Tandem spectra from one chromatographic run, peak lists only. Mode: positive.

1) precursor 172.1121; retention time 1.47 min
Ion m/z   Abund
===================
172.1117  999
126.0369  182
148.9768  96
112.1117  43
130.9657  38
125.9610  34
166.9863  18
107.9494  17
126.1268  15
155.1053  14
95.0847   13
103.8609  10
144.0457  7
105.0230  7
99.8732   7
67.9329   6

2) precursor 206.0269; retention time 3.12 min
Ion m/z   Abund
===================
151.9926  999
164.1069  778
153.0004  595
206.0269  371

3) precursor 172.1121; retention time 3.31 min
Ion m/z   Abund
===================
172.1119  999
126.0370  117
148.9768  81
130.9661  37
125.9613  26
166.9868  19
107.9492  14
144.0801  7
76.0213   7
138.8895  7
106.9361  6
150.8468  6
66.0656   6
108.9580  6

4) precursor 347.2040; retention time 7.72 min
Ion m/z   Abund
===================
315.1776  999
347.2044  463
329.1933  334

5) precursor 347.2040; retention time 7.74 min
Ion m/z   Abund
===================
315.1775  999
347.2044  544
329.1933  451

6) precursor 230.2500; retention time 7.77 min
Ion m/z   Abund
===================
230.2476  999
212.2371  165
58.0653   7
152.1072  7

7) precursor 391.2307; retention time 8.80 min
Ion m/z   Abund
===================
373.2196  999
391.2305  461
149.0234  111

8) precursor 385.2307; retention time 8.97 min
Ion m/z   Abund
===================
194.1150  999
214.1048  523
171.0989  146

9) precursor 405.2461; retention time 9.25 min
Ion m/z   Abund
===================
373.2198  999
405.2464  257
387.2353  132

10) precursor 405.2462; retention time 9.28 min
Ion m/z   Abund
===================
373.2195  999
405.2461  254
387.2350  111

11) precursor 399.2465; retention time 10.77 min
Ion m/z   Abund
===================
194.1151  999
228.1205  452
185.1147  134
399.2432  35

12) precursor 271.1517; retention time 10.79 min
Ion m/z   Abund
===================
271.1514  999
211.1114  20
187.1105  9
183.1155  9
254.0738  8
169.1017  8
229.1560  7
225.1275  5

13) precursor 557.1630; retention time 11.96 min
Ion m/z   Abund
===================
557.1588  999
325.1257  934
193.0496  885
281.1024  810
441.1370  554
227.0528  523
255.0862  239
295.1184  225
149.0223  202
309.1320  136
237.0745  120
267.0831  85
233.0801  71
169.8730  70
221.8603  69
473.4870  65
105.1001  63
455.3098  63

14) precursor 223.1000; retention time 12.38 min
Ion m/z   Abund
===================
163.0576  999
177.0733  704
172.1247  494
165.0442  340
205.1044  270
151.0576  240
176.0653  133
164.0423  126
149.0233  86
195.1172  45
162.0497  39
206.1127  36
190.0814  35
157.1010  32
217.0648  31

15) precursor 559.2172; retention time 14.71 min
Ion m/z   Abund
===================
149.0232  999
193.0494  418
385.0914  342
341.0654  334
368.2036  269
354.1878  261
429.1175  214
189.0545  213
217.0862  172
199.0751  153
359.0747  126
228.1206  121
255.0867  114
214.1052  80
281.1024  77
133.0273  67
261.1097  63
473.1396  62

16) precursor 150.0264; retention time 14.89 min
Ion m/z   Abund
===================
150.0267  999
122.0316  121
121.0283  16
66.0416   7
94.0359   7
112.0466  6

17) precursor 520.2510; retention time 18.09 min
Ion m/z   Abund
===================
245.0784  999
520.2504  742
298.1621  673
214.1047  270
314.1363  258
266.1367  173
329.1369  170
284.1460  73
488.2226  60
171.0980  58
171.0040  58
153.0868  58
316.1672  51
238.8806  32
273.8741  30

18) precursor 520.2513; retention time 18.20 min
Ion m/z   Abund
===================
245.0784  999
520.2495  543
298.1626  477
314.1365  241
214.1051  230
329.1358  124
266.1361  122
210.0898  70
171.0052  67
171.0992  65
284.1469  55
153.0884  52
315.1212  44
73.0645   43
488.2160  42
317.1354  38

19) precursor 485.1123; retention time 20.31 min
Ion m/z   Abund
===================
485.1118  999
465.8763  60
126.9373  45
214.1054  44
183.1382  42
327.2510  41
90.1077   40
185.1156  40
301.3752  40
119.9692  39
103.9075  38
399.2844  38
228.1203  38
283.9300  37
481.9501  37
321.1296  37
79.9635   36
298.3068  35

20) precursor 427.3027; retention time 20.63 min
Ion m/z   Abund
===================
427.2998  999
209.1147  213
241.1413  185
412.1788  141
395.2757  40
155.1419  33
123.1159  31
81.0688   29
137.9024  20
256.9565  17
151.1096  16
189.0123  16
239.8556  15
163.1463  15
178.1952  14
91.9267   14

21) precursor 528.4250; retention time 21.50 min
Ion m/z   Abund
===================
496.3650  999
219.1740  922
197.9980  738
413.1051  633
210.1835  592
71.0853   590
149.0960  573
228.1216  485
103.0752  471
212.1408  439
193.1214  412
392.3280  407
72.0271   404
125.0065  392
80.0051   359
50.9869   355
63.9169   355

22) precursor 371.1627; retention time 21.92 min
Ion m/z   Abund
===================
371.1606  999
356.1955  331
328.1645  134
300.1319  101
91.0566   70
329.1922  68
295.3662  51
169.1833  51
278.9890  50
107.9207  48
316.0169  47
117.8820  47
216.1027  47
181.9543  47
54.9085   44
308.2833  44
97.0660   43
53.0369   42

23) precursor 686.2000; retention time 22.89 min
Ion m/z   Abund
===================
91.0571   999
359.0281  851
361.0262  827
167.0552  614
239.0949  532
225.0430  491
360.0290  415
299.0613  344
285.0083  245
301.0583  230
149.0443  202
241.0917  197
303.0192  137
287.0060  132
420.9911  131
227.0401  130
240.0960  121
226.0429  119

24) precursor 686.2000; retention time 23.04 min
Ion m/z   Abund
===================
91.0570   999
361.0259  850
359.0281  746
167.0550  633
360.0278  453
225.0436  432
239.0947  388
299.0620  267
285.0077  207
301.0566  184
300.0595  165
114.0724  158
149.0432  156
227.0381  145
241.0901  136
420.9934  135
287.0062  134
168.0540  130

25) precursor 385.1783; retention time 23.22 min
Ion m/z   Abund
===================
385.1787  999
240.1058  49
136.9883  47
205.1276  47
79.9955   44
119.8869  43
122.0142  42
271.0208  41
70.0376   40
186.0307  39
59.0457   34

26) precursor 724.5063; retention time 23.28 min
Ion m/z   Abund
===================
511.2612  999
439.2038  462
495.2664  296
493.2503  270
567.3239  234
455.1986  176
383.1397  169
549.3165  157
437.1868  89
605.3744  52
529.2664  43
321.8779  34
616.7446  34
115.9734  34
472.8251  31
137.1547  30
173.7844  30

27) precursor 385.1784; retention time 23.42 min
Ion m/z   Abund
===================
385.1781  999
144.1029  68
161.9666  56
237.7667  55
315.9243  54
139.9968  54
370.4541  52
128.0453  51
172.0238  50
212.0635  49
69.0109   46
51.0027   45

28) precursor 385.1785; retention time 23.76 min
Ion m/z   Abund
===================
385.1784  999
298.2124  55
65.9977   53
306.0549  51
106.1027  51
214.2194  48
147.0672  45
52.9573   45
357.2088  44
79.1058   41
68.0162   39

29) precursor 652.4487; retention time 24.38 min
Ion m/z   Abund
===================
467.2335  999
397.1557  690
537.3118  571
327.0769  261
71.0852   48
251.0464  46
152.0192  39
210.1462  38
543.1509  38
180.0235  37
381.7614  37
103.9841  36
227.2602  36
156.1628  36

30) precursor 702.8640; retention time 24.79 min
Ion m/z   Abund
===================
226.9513  999
158.9639  683
90.9764   351

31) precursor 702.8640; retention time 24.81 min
Ion m/z   Abund
===================
226.9516  999
158.9641  706
90.9764   308

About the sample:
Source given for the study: environmental samples
MS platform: Q Exactive
Preparation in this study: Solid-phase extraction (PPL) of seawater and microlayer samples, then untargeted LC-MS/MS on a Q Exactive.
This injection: material: filter; setting: seaspray mesocosm; extract: solid-phase extraction (PPL)
Data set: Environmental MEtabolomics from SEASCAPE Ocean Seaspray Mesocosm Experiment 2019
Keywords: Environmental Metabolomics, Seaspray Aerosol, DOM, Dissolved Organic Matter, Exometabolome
